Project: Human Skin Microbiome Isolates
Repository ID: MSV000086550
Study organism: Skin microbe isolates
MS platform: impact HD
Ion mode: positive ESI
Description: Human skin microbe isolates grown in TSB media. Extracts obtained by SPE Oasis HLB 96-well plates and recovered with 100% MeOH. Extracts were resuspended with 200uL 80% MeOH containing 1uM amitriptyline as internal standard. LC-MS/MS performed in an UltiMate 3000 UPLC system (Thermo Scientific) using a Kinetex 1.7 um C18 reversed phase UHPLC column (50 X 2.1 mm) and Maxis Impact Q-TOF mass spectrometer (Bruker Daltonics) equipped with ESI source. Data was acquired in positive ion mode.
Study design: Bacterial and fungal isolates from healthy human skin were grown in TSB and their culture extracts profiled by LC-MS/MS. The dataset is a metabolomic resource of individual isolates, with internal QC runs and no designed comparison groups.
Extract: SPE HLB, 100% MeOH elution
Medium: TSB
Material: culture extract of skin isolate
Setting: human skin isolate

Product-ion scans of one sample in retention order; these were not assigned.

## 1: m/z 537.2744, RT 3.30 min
(70.032, 240)  (84.050, 172)  (120.055, 164)  (129.078, 403)  (136.051, 137)
(166.066, 164)  (169.113, 396)  (181.078, 85)  (197.110, 189)  (209.073, 108)
(215.105, 81)  (217.118, 102)  (226.138, 212)  (240.121, 159)  (245.115, 177)
(258.129, 77)  (263.125, 1000)  (264.129, 222)  (326.159, 89)  (371.167, 141)
(372.153, 74)  (389.178, 159)

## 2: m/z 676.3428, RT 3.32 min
(70.032, 92)  (104.025, 75)  (120.055, 133)  (129.077, 42)  (166.064, 121)
(181.078, 64)  (189.068, 46)  (201.087, 56)  (209.074, 68)  (217.116, 95)
(226.138, 156)  (229.085, 64)  (245.113, 59)  (263.126, 1000)  (264.128, 194)
(326.163, 44)  (376.161, 139)  (389.212, 69)  (460.288, 46)  (585.341, 41)
(676.345, 65)

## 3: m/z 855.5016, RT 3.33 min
(169.112, 45)  (197.110, 71)  (199.089, 57)  (263.125, 201)  (296.185, 52)
(298.165, 203)  (299.167, 41)  (360.183, 1000)  (361.187, 219)  (369.241, 65)
(397.237, 347)  (398.240, 88)  (459.256, 46)  (468.312, 60)  (478.299, 59)
(496.309, 328)  (497.315, 99)  (855.505, 128)

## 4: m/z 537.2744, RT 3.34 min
(70.032, 241)  (84.050, 215)  (110.043, 83)  (120.055, 193)  (129.077, 468)
(136.051, 171)  (166.065, 118)  (169.113, 401)  (181.077, 127)  (197.109, 96)
(198.117, 82)  (217.117, 234)  (226.141, 295)  (229.138, 88)  (240.122, 84)
(245.116, 181)  (261.110, 99)  (263.125, 1000)  (264.129, 247)  (326.160, 136)
(371.166, 94)  (389.180, 169)

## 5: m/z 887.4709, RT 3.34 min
(155.058, 67)  (183.129, 101)  (211.126, 77)  (233.112, 77)  (245.114, 73)
(261.107, 110)  (326.197, 52)  (337.215, 412)  (338.217, 84)  (365.210, 487)
(366.212, 115)  (480.276, 587)  (481.282, 150)  (505.239, 50)  (512.281, 56)
(562.265, 53)  (627.351, 105)  (628.358, 60)  (744.410, 58)  (772.405, 197)
(773.404, 102)  (887.469, 1000)

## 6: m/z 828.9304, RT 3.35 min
(115.060, 65)  (198.105, 42)  (209.075, 61)  (226.102, 198)  (244.114, 296)
(245.116, 69)  (323.161, 76)  (341.172, 1000)  (342.176, 215)  (395.224, 66)
(406.203, 65)  (434.198, 231)  (435.202, 40)  (436.250, 72)  (488.247, 43)
(526.266, 122)  (531.253, 72)  (616.344, 60)  (644.340, 94)  (645.344, 92)
(673.339, 210)  (674.341, 93)

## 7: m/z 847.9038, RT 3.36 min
(115.059, 61)  (181.077, 53)  (209.073, 65)  (226.103, 78)  (244.114, 60)
(323.160, 58)  (341.173, 273)  (434.198, 62)  (526.233, 56)  (590.282, 53)
(663.814, 143)  (664.319, 98)  (664.819, 49)  (677.814, 83)  (678.315, 87)
(783.874, 46)  (784.375, 56)  (784.874, 42)  (839.396, 54)  (839.887, 73)
(840.394, 59)  (847.903, 1000)

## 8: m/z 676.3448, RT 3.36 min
(70.033, 87)  (104.025, 119)  (120.054, 83)  (166.065, 98)  (181.078, 71)
(189.068, 129)  (217.117, 127)  (226.138, 216)  (229.085, 87)  (245.113, 73)
(263.125, 1000)  (264.127, 152)  (273.148, 68)  (326.158, 65)  (375.196, 109)
(376.162, 120)  (389.210, 79)  (460.288, 188)  (488.282, 85)  (588.305, 61)
(622.031, 73)  (676.346, 82)

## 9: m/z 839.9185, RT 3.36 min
(115.060, 83)  (155.095, 92)  (166.066, 98)  (198.103, 84)  (209.074, 101)
(226.103, 313)  (244.115, 264)  (245.114, 87)  (263.125, 608)  (264.129, 138)
(323.163, 106)  (326.160, 74)  (341.172, 1000)  (342.175, 204)  (406.202, 114)
(415.196, 94)  (434.199, 200)  (644.015, 78)  (644.341, 110)  (817.924, 97)
(818.425, 179)  (839.917, 177)

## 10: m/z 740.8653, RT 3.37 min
(70.033, 78)  (166.065, 102)  (185.072, 127)  (209.076, 54)  (217.117, 216)
(226.138, 130)  (227.141, 50)  (233.080, 200)  (245.113, 97)  (261.077, 108)
(263.125, 1000)  (264.129, 203)  (326.158, 52)  (351.194, 135)  (374.165, 53)
(379.191, 63)  (478.258, 51)  (610.823, 52)  (611.321, 62)  (622.025, 53)
(714.385, 128)  (715.384, 51)

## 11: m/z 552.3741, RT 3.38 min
(70.032, 101)  (86.066, 59)  (183.130, 370)  (184.133, 41)  (211.127, 492)
(212.129, 59)  (229.138, 1000)  (230.142, 124)  (324.218, 101)  (342.228, 45)
(552.373, 83)

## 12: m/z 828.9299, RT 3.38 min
(115.060, 51)  (209.075, 60)  (226.102, 185)  (244.114, 241)  (245.117, 53)
(323.163, 81)  (341.173, 1000)  (342.175, 212)  (395.222, 65)  (406.203, 71)
(434.199, 169)  (435.198, 41)  (436.248, 65)  (488.248, 52)  (526.265, 111)
(527.269, 60)  (531.254, 83)  (616.345, 48)  (644.342, 90)  (645.342, 74)
(673.339, 229)  (674.342, 90)

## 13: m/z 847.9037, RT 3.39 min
(115.061, 74)  (181.076, 61)  (209.072, 66)  (226.103, 76)  (341.170, 209)
(406.204, 48)  (434.196, 101)  (590.274, 52)  (663.818, 134)  (664.315, 106)
(664.822, 47)  (677.809, 53)  (678.312, 89)  (678.819, 52)  (783.867, 57)
(784.369, 57)  (825.391, 58)  (825.900, 57)  (839.391, 70)  (839.886, 39)
(840.391, 42)  (847.902, 1000)

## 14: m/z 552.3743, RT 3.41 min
(70.032, 122)  (86.065, 85)  (183.130, 425)  (184.133, 44)  (211.126, 499)
(212.128, 61)  (229.139, 1000)  (230.142, 126)  (306.206, 42)  (324.218, 80)
(342.230, 41)  (552.375, 69)

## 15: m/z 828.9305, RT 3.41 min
(115.061, 51)  (120.054, 44)  (198.105, 48)  (226.103, 151)  (244.115, 227)
(245.116, 63)  (296.149, 45)  (323.161, 60)  (341.173, 1000)  (342.174, 211)
(395.221, 73)  (406.201, 73)  (434.198, 204)  (436.249, 85)  (488.247, 48)
(526.268, 145)  (531.255, 67)  (616.341, 57)  (644.339, 104)  (645.346, 83)
(673.339, 224)  (674.340, 91)

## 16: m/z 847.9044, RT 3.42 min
(181.076, 49)  (209.074, 82)  (226.104, 62)  (341.172, 168)  (342.179, 54)
(406.204, 40)  (434.199, 72)  (526.734, 36)  (590.280, 54)  (590.778, 42)
(631.305, 44)  (631.804, 39)  (663.810, 117)  (664.316, 77)  (677.815, 46)
(678.310, 46)  (784.371, 59)  (825.889, 41)  (839.388, 71)  (839.886, 46)
(840.385, 47)  (847.900, 1000)

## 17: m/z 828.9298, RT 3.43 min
(115.059, 59)  (120.055, 42)  (147.053, 46)  (209.075, 61)  (226.102, 168)
(244.114, 274)  (245.116, 47)  (323.161, 73)  (341.172, 1000)  (342.175, 202)
(395.223, 68)  (406.202, 61)  (434.198, 185)  (435.203, 55)  (436.250, 66)
(488.246, 52)  (526.267, 120)  (531.252, 64)  (644.342, 95)  (645.343, 86)
(673.338, 205)  (674.341, 84)

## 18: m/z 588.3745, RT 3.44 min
(70.032, 156)  (86.065, 140)  (120.055, 247)  (183.130, 516)  (199.161, 145)
(211.126, 538)  (212.131, 75)  (217.116, 555)  (218.120, 110)  (231.155, 176)
(245.114, 1000)  (246.117, 170)  (263.127, 61)  (324.218, 175)  (358.204, 473)
(359.208, 110)  (441.304, 115)  (443.294, 100)  (471.291, 180)  (472.298, 53)
(558.020, 88)  (588.374, 183)

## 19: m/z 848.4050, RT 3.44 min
(70.032, 39)  (115.059, 43)  (181.076, 77)  (209.076, 91)  (226.102, 83)
(244.115, 61)  (341.171, 204)  (342.176, 39)  (434.198, 74)  (590.285, 61)
(631.301, 46)  (663.816, 120)  (664.316, 73)  (664.815, 46)  (677.814, 73)
(678.311, 73)  (783.873, 62)  (784.381, 67)  (825.894, 74)  (839.389, 88)
(839.884, 62)  (848.405, 1000)

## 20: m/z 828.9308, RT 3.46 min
(115.060, 65)  (226.103, 158)  (244.114, 279)  (245.116, 57)  (296.150, 49)
(323.159, 73)  (341.172, 1000)  (342.175, 184)  (343.176, 47)  (395.222, 54)
(406.201, 91)  (434.198, 209)  (435.200, 74)  (436.250, 69)  (488.252, 54)
(526.265, 132)  (531.255, 100)  (616.342, 60)  (644.341, 78)  (645.345, 90)
(673.338, 211)  (674.339, 91)

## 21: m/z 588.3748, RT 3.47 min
(70.032, 210)  (86.065, 171)  (120.056, 88)  (130.976, 54)  (169.112, 53)
(183.129, 493)  (184.132, 72)  (211.126, 581)  (212.130, 106)  (217.116, 249)
(231.156, 52)  (245.113, 313)  (263.125, 1000)  (264.128, 171)  (306.206, 79)
(324.216, 121)  (358.200, 97)  (376.213, 50)  (441.303, 59)  (558.013, 88)
(586.353, 94)  (588.370, 49)

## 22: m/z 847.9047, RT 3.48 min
(120.054, 83)  (198.103, 95)  (209.074, 64)  (226.101, 120)  (229.137, 68)
(244.113, 69)  (263.120, 72)  (323.160, 74)  (341.174, 223)  (406.211, 76)
(434.197, 113)  (526.234, 75)  (526.732, 74)  (663.817, 171)  (664.314, 202)
(664.817, 137)  (678.308, 94)  (726.844, 71)  (784.378, 132)  (825.888, 84)
(839.386, 106)  (847.899, 1000)

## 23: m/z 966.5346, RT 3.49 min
(263.125, 141)  (360.183, 1000)  (361.186, 222)  (381.206, 56)  (409.202, 161)
(480.278, 44)  (508.273, 200)  (509.276, 62)  (607.344, 74)

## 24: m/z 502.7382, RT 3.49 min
(70.032, 109)  (120.055, 631)  (287.130, 170)  (323.157, 113)  (349.652, 130)
(358.661, 213)  (371.668, 153)  (380.675, 168)  (384.184, 127)  (396.695, 122)
(397.195, 133)  (407.189, 456)  (407.689, 315)  (420.197, 254)  (420.697, 102)
(429.202, 977)  (429.702, 392)  (430.207, 107)  (474.198, 127)  (480.724, 202)
(493.733, 110)  (502.738, 1000)

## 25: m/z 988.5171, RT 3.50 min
(171.057, 9)  (189.068, 20)  (263.129, 32)  (360.184, 194)  (361.188, 56)
(362.190, 14)  (381.203, 10)  (409.201, 17)  (480.271, 14)  (508.276, 28)
(509.277, 9)  (607.357, 10)  (841.452, 23)  (842.450, 19)  (944.501, 34)
(945.487, 17)  (947.477, 10)  (960.451, 50)  (961.459, 34)  (970.499, 10)
(986.552, 13)  (988.517, 1000)

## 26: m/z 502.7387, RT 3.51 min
(70.032, 168)  (120.054, 887)  (167.060, 134)  (287.127, 143)  (323.157, 176)
(323.659, 108)  (349.655, 121)  (358.662, 218)  (371.667, 146)  (380.673, 229)
(384.184, 122)  (396.694, 174)  (407.188, 679)  (407.690, 349)  (420.198, 283)
(429.202, 1000)  (429.704, 476)  (430.206, 129)  (474.197, 125)  (480.724, 189)
(481.229, 173)  (502.737, 897)

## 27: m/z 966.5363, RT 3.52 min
(263.126, 136)  (360.183, 1000)  (361.186, 218)  (381.206, 43)  (409.202, 133)
(480.277, 49)  (508.273, 193)  (509.277, 59)  (607.344, 86)

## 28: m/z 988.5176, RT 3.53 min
(155.056, 19)  (189.064, 30)  (230.094, 18)  (263.119, 30)  (325.139, 24)
(360.181, 108)  (361.187, 39)  (508.273, 30)  (751.350, 16)  (841.446, 41)
(842.445, 17)  (944.479, 26)  (945.492, 19)  (946.478, 16)  (986.550, 18)
(988.517, 1000)

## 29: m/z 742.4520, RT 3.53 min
(127.061, 158)  (155.059, 482)  (169.112, 133)  (183.130, 943)  (211.127, 1000)
(212.131, 131)  (217.116, 159)  (231.154, 350)  (245.113, 174)  (284.128, 219)
(302.139, 198)  (324.219, 365)  (370.204, 128)  (371.199, 163)  (399.196, 257)
(441.300, 935)  (442.304, 244)  (484.289, 282)  (512.284, 276)  (597.378, 183)
(625.370, 339)  (742.448, 317)

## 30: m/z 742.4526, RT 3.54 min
(70.032, 159)  (127.062, 255)  (155.060, 461)  (169.112, 431)  (183.130, 814)
(211.127, 1000)  (217.117, 176)  (229.138, 475)  (231.156, 315)  (284.127, 219)
(302.137, 263)  (324.217, 415)  (338.127, 254)  (399.195, 288)  (409.201, 275)
(437.197, 304)  (441.302, 746)  (442.305, 239)  (484.287, 191)  (512.284, 229)
(625.369, 258)  (742.450, 203)

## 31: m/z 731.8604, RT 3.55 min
(70.033, 52)  (130.977, 434)  (148.989, 272)  (166.064, 84)  (167.001, 123)
(217.118, 102)  (226.138, 114)  (245.113, 41)  (263.125, 460)  (264.128, 102)
(340.121, 51)  (377.008, 359)  (386.015, 73)  (602.022, 104)  (622.029, 1000)
(623.032, 74)  (644.009, 269)  (714.385, 95)

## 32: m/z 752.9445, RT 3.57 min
(263.126, 343)  (264.127, 63)  (360.183, 1000)  (361.186, 247)  (362.189, 41)
(638.348, 41)  (751.434, 47)

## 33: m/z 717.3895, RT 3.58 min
(169.112, 201)  (197.110, 69)  (245.099, 1000)  (246.101, 127)  (292.115, 82)
(310.127, 196)  (342.171, 176)  (381.205, 293)  (409.201, 580)  (410.203, 97)
(427.263, 67)  (455.260, 175)  (456.263, 76)  (480.277, 120)  (486.267, 64)
(508.273, 515)  (509.277, 118)  (555.332, 74)  (583.322, 569)  (584.326, 196)
(607.343, 122)  (682.389, 84)

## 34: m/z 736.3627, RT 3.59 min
(130.977, 276)  (148.988, 208)  (167.001, 86)  (169.112, 96)  (377.008, 428)
(381.206, 64)  (386.013, 62)  (409.199, 83)  (536.274, 71)  (600.309, 72)
(600.809, 59)  (602.020, 68)  (614.307, 86)  (614.810, 66)  (622.028, 697)
(623.029, 139)  (630.321, 79)  (644.011, 298)  (645.009, 70)  (671.833, 57)
(672.337, 66)  (736.363, 1000)

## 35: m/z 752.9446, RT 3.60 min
(263.125, 344)  (264.129, 63)  (360.183, 1000)  (361.186, 234)  (362.187, 43)
(751.437, 63)

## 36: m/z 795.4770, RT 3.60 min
(72.048, 243)  (86.066, 266)  (169.112, 237)  (171.042, 327)  (183.129, 435)
(197.109, 219)  (199.090, 382)  (209.075, 365)  (211.128, 329)  (227.086, 290)
(231.155, 1000)  (280.153, 588)  (308.149, 291)  (326.161, 431)  (393.241, 361)
(421.240, 250)  (439.251, 504)  (441.300, 538)  (478.256, 337)  (496.269, 234)
(566.314, 243)  (795.479, 447)

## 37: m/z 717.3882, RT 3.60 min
(70.032, 104)  (86.067, 108)  (120.055, 103)  (169.112, 337)  (189.068, 180)
(197.108, 120)  (245.098, 1000)  (246.101, 91)  (310.125, 130)  (342.171, 102)
(381.205, 329)  (409.202, 567)  (410.204, 143)  (427.263, 97)  (455.261, 201)
(486.265, 120)  (508.273, 560)  (509.277, 186)  (555.331, 103)  (583.326, 455)
(584.325, 193)  (607.341, 156)

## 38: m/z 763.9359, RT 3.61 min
(70.032, 84)  (86.066, 48)  (120.056, 44)  (126.031, 48)  (183.130, 308)
(184.131, 90)  (211.127, 235)  (212.131, 57)  (263.126, 211)  (264.127, 46)
(308.191, 68)  (360.184, 1000)  (361.186, 184)  (362.193, 40)  (382.164, 78)
(622.028, 130)  (659.368, 45)  (707.392, 483)  (707.896, 316)  (708.396, 150)
(708.898, 83)  (763.941, 135)

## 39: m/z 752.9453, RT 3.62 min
(263.126, 377)  (264.129, 61)  (360.183, 1000)  (361.187, 239)  (751.435, 50)

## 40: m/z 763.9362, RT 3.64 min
(120.055, 65)  (126.030, 82)  (183.129, 269)  (187.009, 65)  (189.070, 73)
(205.023, 90)  (211.126, 212)  (212.132, 59)  (263.126, 474)  (264.128, 113)
(360.184, 1000)  (361.185, 209)  (382.168, 105)  (405.024, 77)  (622.027, 126)
(623.029, 65)  (707.392, 511)  (707.895, 463)  (708.395, 91)  (708.897, 68)
(761.870, 57)  (763.940, 195)

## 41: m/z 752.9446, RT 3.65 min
(263.125, 371)  (264.128, 63)  (360.184, 1000)  (361.187, 196)  (638.351, 45)
(751.438, 55)

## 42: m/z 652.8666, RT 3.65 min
(86.065, 226)  (116.044, 470)  (120.055, 176)  (169.112, 479)  (197.110, 179)
(226.103, 153)  (227.085, 254)  (245.114, 238)  (310.131, 415)  (342.172, 482)
(358.204, 161)  (381.204, 429)  (409.202, 1000)  (410.206, 279)  (455.264, 439)
(456.265, 143)  (480.277, 211)  (508.275, 750)  (509.274, 151)  (583.324, 702)
(584.325, 249)  (607.345, 203)

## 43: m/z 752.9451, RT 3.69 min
(169.111, 52)  (183.133, 62)  (195.093, 67)  (211.127, 56)  (263.126, 337)
(360.183, 1000)  (361.186, 172)  (424.739, 62)  (602.346, 44)  (622.035, 90)
(649.816, 89)  (650.306, 55)  (740.887, 43)

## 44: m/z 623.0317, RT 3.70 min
(125.966, 46)  (269.924, 59)  (287.935, 52)  (289.932, 79)  (290.916, 54)
(329.948, 46)  (331.944, 140)  (351.951, 104)  (353.947, 52)  (373.957, 49)
(393.964, 260)  (395.960, 55)  (413.970, 164)  (415.967, 147)  (455.983, 214)
(457.979, 60)  (475.990, 256)  (477.985, 396)  (540.004, 1000)  (541.006, 113)
(558.015, 364)  (623.031, 945)

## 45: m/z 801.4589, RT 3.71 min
(70.033, 92)  (169.113, 896)  (170.116, 131)  (183.129, 374)  (197.110, 225)
(211.127, 495)  (245.172, 100)  (310.203, 115)  (338.124, 620)  (339.126, 90)
(342.229, 750)  (343.232, 169)  (409.203, 651)  (410.203, 124)  (437.196, 1000)
(438.198, 279)  (550.285, 363)  (551.279, 86)  (607.304, 130)  (608.311, 102)
(681.414, 130)  (799.491, 113)

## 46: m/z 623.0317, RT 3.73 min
(269.924, 51)  (287.935, 53)  (289.931, 82)  (290.916, 54)  (291.927, 52)
(329.949, 50)  (331.945, 136)  (333.940, 48)  (351.952, 101)  (353.948, 50)
(393.964, 260)  (395.960, 46)  (413.971, 174)  (415.966, 144)  (455.983, 216)
(457.979, 67)  (475.990, 229)  (477.986, 385)  (540.004, 1000)  (541.005, 111)
(558.015, 337)  (623.031, 939)

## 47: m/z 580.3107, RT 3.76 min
(70.032, 676)  (72.048, 189)  (84.013, 171)  (86.066, 763)  (118.060, 524)
(167.060, 191)  (169.112, 1000)  (183.130, 150)  (195.058, 278)  (197.110, 290)
(213.069, 242)  (231.154, 430)  (241.066, 188)  (338.126, 209)  (409.201, 139)
(424.206, 366)  (433.875, 161)  (478.230, 198)  (499.241, 181)  (500.280, 191)

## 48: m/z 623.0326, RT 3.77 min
(269.923, 51)  (287.936, 42)  (289.931, 75)  (290.915, 51)  (291.926, 41)
(329.948, 40)  (331.945, 120)  (333.940, 42)  (351.951, 91)  (353.948, 46)
(373.956, 46)  (393.964, 240)  (413.972, 156)  (415.966, 130)  (455.983, 199)
(457.979, 56)  (475.990, 233)  (477.986, 387)  (540.004, 1000)  (541.007, 105)
(558.015, 328)  (623.031, 962)

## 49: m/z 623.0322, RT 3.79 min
(269.924, 49)  (287.936, 41)  (289.931, 73)  (290.915, 41)  (329.948, 44)
(331.944, 116)  (333.940, 42)  (351.952, 85)  (353.948, 43)  (373.957, 43)
(393.964, 232)  (395.960, 43)  (413.970, 147)  (415.966, 140)  (455.982, 205)
(457.978, 60)  (475.990, 228)  (477.985, 382)  (540.004, 936)  (541.007, 103)
(558.015, 318)  (623.032, 1000)

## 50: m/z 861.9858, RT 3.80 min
(120.054, 21)  (169.113, 49)  (211.126, 23)  (231.153, 51)  (263.124, 28)
(324.221, 35)  (338.125, 39)  (339.130, 34)  (409.202, 34)  (437.195, 66)
(441.296, 24)  (550.284, 25)  (551.290, 27)  (607.303, 23)  (741.951, 37)
(742.440, 61)  (742.945, 40)  (812.450, 41)  (812.960, 71)  (813.459, 25)
(858.922, 46)  (861.985, 1000)

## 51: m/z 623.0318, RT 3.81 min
(125.966, 46)  (269.924, 55)  (289.931, 74)  (290.916, 50)  (291.928, 51)
(329.949, 48)  (331.944, 138)  (351.952, 99)  (353.946, 46)  (373.956, 46)
(393.964, 241)  (395.959, 47)  (413.971, 160)  (415.967, 132)  (455.983, 203)
(457.979, 71)  (475.990, 225)  (477.986, 377)  (540.004, 1000)  (541.007, 106)
(558.015, 303)  (623.032, 918)

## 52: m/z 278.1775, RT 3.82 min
(91.024, 467)  (105.042, 513)  (115.027, 174)  (117.043, 645)  (129.045, 250)
(141.046, 94)  (155.063, 397)  (178.057, 274)  (179.065, 387)  (191.066, 1000)
(192.073, 183)  (193.082, 162)  (203.068, 364)  (204.075, 330)  (205.084, 542)
(206.086, 87)  (217.084, 131)  (218.092, 602)  (219.095, 91)  (233.116, 603)
(234.120, 114)  (278.177, 291)

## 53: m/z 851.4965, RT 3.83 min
(86.065, 168)  (169.113, 715)  (183.129, 257)  (211.126, 297)  (231.155, 642)
(232.159, 145)  (310.201, 113)  (324.219, 151)  (338.124, 390)  (409.202, 443)
(410.209, 98)  (437.197, 1000)  (438.201, 259)  (441.302, 385)  (442.305, 109)
(550.287, 383)  (551.284, 152)  (607.312, 167)  (608.313, 114)  (616.840, 105)
(644.015, 119)  (711.397, 116)

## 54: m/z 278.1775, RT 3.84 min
(84.051, 81)  (91.025, 493)  (105.042, 523)  (115.027, 123)  (117.044, 565)
(129.046, 189)  (155.063, 320)  (178.057, 258)  (179.065, 383)  (190.059, 87)
(191.066, 1000)  (192.072, 222)  (193.082, 140)  (203.068, 388)  (204.075, 369)
(205.083, 554)  (217.085, 115)  (218.092, 641)  (219.096, 97)  (233.116, 609)
(234.120, 107)  (278.178, 224)

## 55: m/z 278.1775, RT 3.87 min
(84.049, 91)  (91.024, 509)  (105.041, 671)  (115.027, 206)  (117.043, 911)
(118.047, 91)  (129.045, 287)  (155.062, 476)  (178.057, 369)  (179.065, 334)
(191.067, 1000)  (192.073, 281)  (193.082, 188)  (203.068, 340)  (204.075, 293)
(205.083, 625)  (217.083, 158)  (218.092, 784)  (231.101, 119)  (233.116, 762)
(234.121, 111)  (278.177, 255)

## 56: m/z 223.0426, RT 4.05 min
(73.013, 50)  (98.949, 74)  (130.976, 76)  (148.996, 66)  (151.000, 45)
(180.960, 44)  (189.003, 50)  (190.982, 540)  (192.977, 45)  (194.980, 53)
(196.957, 62)  (207.014, 614)  (208.015, 115)  (208.994, 1000)  (209.995, 96)
(210.990, 101)

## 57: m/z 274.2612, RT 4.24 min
(88.047, 88)  (102.062, 21)  (106.058, 62)  (130.975, 25)  (203.073, 17)
(212.217, 19)  (212.987, 27)  (230.232, 54)  (256.250, 181)  (257.254, 28)
(274.260, 1000)

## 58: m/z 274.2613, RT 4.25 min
(70.032, 45)  (88.044, 102)  (98.949, 17)  (102.062, 48)  (106.059, 122)
(155.062, 17)  (212.217, 29)  (218.092, 19)  (230.231, 34)  (256.248, 225)
(274.260, 1000)

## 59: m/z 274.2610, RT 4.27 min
(70.031, 44)  (88.045, 135)  (102.063, 100)  (106.059, 144)  (123.017, 30)
(130.978, 51)  (179.065, 33)  (212.221, 36)  (235.155, 34)  (256.249, 269)
(274.260, 1000)

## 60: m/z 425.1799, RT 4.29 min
(82.950, 105)  (98.947, 210)  (100.963, 72)  (112.964, 197)  (130.977, 1000)
(148.989, 597)  (150.985, 55)  (167.000, 169)  (167.979, 44)  (223.031, 45)
(227.910, 52)  (245.922, 59)  (289.929, 64)  (292.907, 50)  (311.933, 63)
(331.942, 66)  (351.949, 100)  (373.956, 58)  (393.958, 81)  (413.972, 90)
(415.962, 101)  (416.956, 44)

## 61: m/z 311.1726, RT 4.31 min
(111.016, 115)  (130.977, 80)  (148.990, 45)  (153.031, 184)  (163.090, 60)
(181.103, 47)  (191.088, 128)  (209.100, 1000)  (210.103, 118)  (237.096, 121)

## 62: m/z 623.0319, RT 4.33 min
(125.966, 52)  (269.924, 49)  (289.932, 85)  (290.916, 53)  (291.927, 53)
(329.948, 53)  (331.944, 149)  (333.941, 46)  (351.952, 100)  (353.946, 49)
(373.957, 50)  (393.964, 259)  (413.970, 172)  (415.966, 146)  (455.982, 215)
(457.980, 70)  (475.990, 240)  (477.986, 409)  (540.004, 1000)  (541.007, 125)
(558.015, 339)  (623.032, 926)

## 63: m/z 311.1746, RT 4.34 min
(111.016, 104)  (125.035, 43)  (130.977, 61)  (148.989, 50)  (153.032, 225)
(163.090, 46)  (181.030, 60)  (181.103, 112)  (191.087, 201)  (209.100, 1000)
(210.104, 101)  (219.087, 45)  (237.099, 119)
